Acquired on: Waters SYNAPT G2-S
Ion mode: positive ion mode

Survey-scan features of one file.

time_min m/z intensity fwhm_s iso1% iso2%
6.66 348.069 5.9e2 12 - -
6.66 167.034 5.9e2 11 - -
6.67 187.107 1.2e3 7 - -
6.67 330.190 1.2e3 12 19 -
6.67 302.182 6.5e2 6 - -
6.67 175.144 5.7e2 18 - -
6.67 121.029 5.4e2 11 - -
6.67 170.080 5.2e2 13 - -
6.67 147.044 5.0e2 9 - -
6.67 141.102 4.5e2 8 - -
6.67 109.029 3.8e2 18 - -
6.69 332.205 1.0e3 8 - -
6.69 332.095 8.2e2 11 17 -
6.69 196.060 4.2e2 23 - -
6.69 357.165 3.9e2 10 - -
6.71 127.039 1.4e3 21 - -
6.71 362.216 1.2e3 6 - -
6.71 256.081 7.3e2 10 - -
6.71 324.128 7.2e2 18 - -
6.71 138.022 5.9e2 11 - -
6.72 270.118 9.2e2 12 - -
6.72 175.082 8.7e2 9 - -
6.72 240.268 4.7e2 33 - -
6.72 134.097 4.0e2 9 - -
6.72 180.086 3.9e2 15 - -
6.75 342.138 1.0e3 21 - -
6.75 326.117 7.4e2 12 - -
6.75 239.140 5.9e2 7 - -
6.75 289.090 5.7e2 15 - -
6.77 126.055 1.3e3 22 - -
6.77 326.170 1.1e3 19 19 -
6.77 227.090 6.7e2 7 - -
6.77 267.163 4.4e2 8 - -
6.77 167.070 4.3e2 12 - -
6.77 272.042 4.0e2 10 - -
6.79 393.168 1.3e3 7 29 -
6.79 293.079 9.6e2 6 - -
6.79 254.068 7.4e2 5 - -
6.79 610.319 5.7e2 14 - -
6.79 133.061 5.5e2 21 - -
6.79 125.071 4.0e2 8 - -
6.80 210.076 1.1e3 5 - -
6.80 296.160 1.1e3 18 - -
6.80 118.086 9.3e2 16 - -
6.80 109.076 9.2e2 18 - -
6.80 244.117 4.7e2 4 - -
6.80 312.163 4.3e2 9 - -
6.80 307.093 4.1e2 10 - -
6.82 233.149 1.9e3 18 - -
6.82 126.103 6.8e2 17 - -
6.82 279.133 4.3e2 19 - -
6.82 346.125 4.2e2 6 - -
6.82 162.076 4.2e2 18 - -
6.82 377.139 4.2e2 10 - -
6.84 184.073 1.8e3 7 11 -
6.84 317.160 1.5e3 17 29 -
6.84 140.107 4.8e2 7 - -
6.84 125.000 4.7e2 6 - -
6.84 442.096 4.6e2 6 - -
6.86 360.149 1.3e3 19 - -
6.86 524.235 6.3e2 6 - -
6.86 267.569 4.8e2 9 - -
6.86 267.538 4.2e2 12 - -
6.87 190.017 5.6e2 6 - -
6.87 185.055 5.6e2 5 - -
6.87 302.159 4.8e2 8 - -
6.87 289.113 4.8e2 4 - -
6.87 279.094 4.7e2 7 - -
6.87 168.029 4.5e2 9 - -
6.89 292.102 1.2e3 11 - -
6.89 267.636 1.1e3 6 - -
6.89 533.263 5.8e2 4 - -
6.89 208.027 5.0e2 5 - -
6.89 197.044 4.4e2 9 - -
6.89 197.081 4.2e2 8 - -
6.89 267.616 4.0e2 9 - -
6.91 267.667 9.0e2 7 - -
6.91 267.613 6.9e2 13 - -
6.91 267.721 6.5e2 6 - -
6.91 408.148 4.7e2 4 - -
6.92 812.440 6.6e2 18 - -
6.92 267.576 6.5e2 8 - -
6.92 331.164 4.4e2 5 - -
6.94 168.066 2.0e3 5 14 -
6.94 330.190 1.9e3 5 13 -
6.94 267.678 7.7e2 13 - -
6.94 810.420 6.5e2 5 - -
6.94 276.120 6.2e2 11 - -
6.94 343.153 5.9e2 6 - -
6.94 267.388 5.0e2 22 - -
6.96 267.716 6.9e2 9 - -
6.96 357.211 6.1e2 22 - -
6.98 267.690 4.8e2 8 - -
6.99 393.167 1.4e3 6 25 -
6.99 272.043 5.8e2 8 - -
7.02 262.128 1.4e3 7 - -
7.02 282.151 1.2e3 7 - -
7.02 267.630 6.1e2 15 - -
7.02 377.145 5.9e2 11 - -
7.02 267.589 5.4e2 13 - -
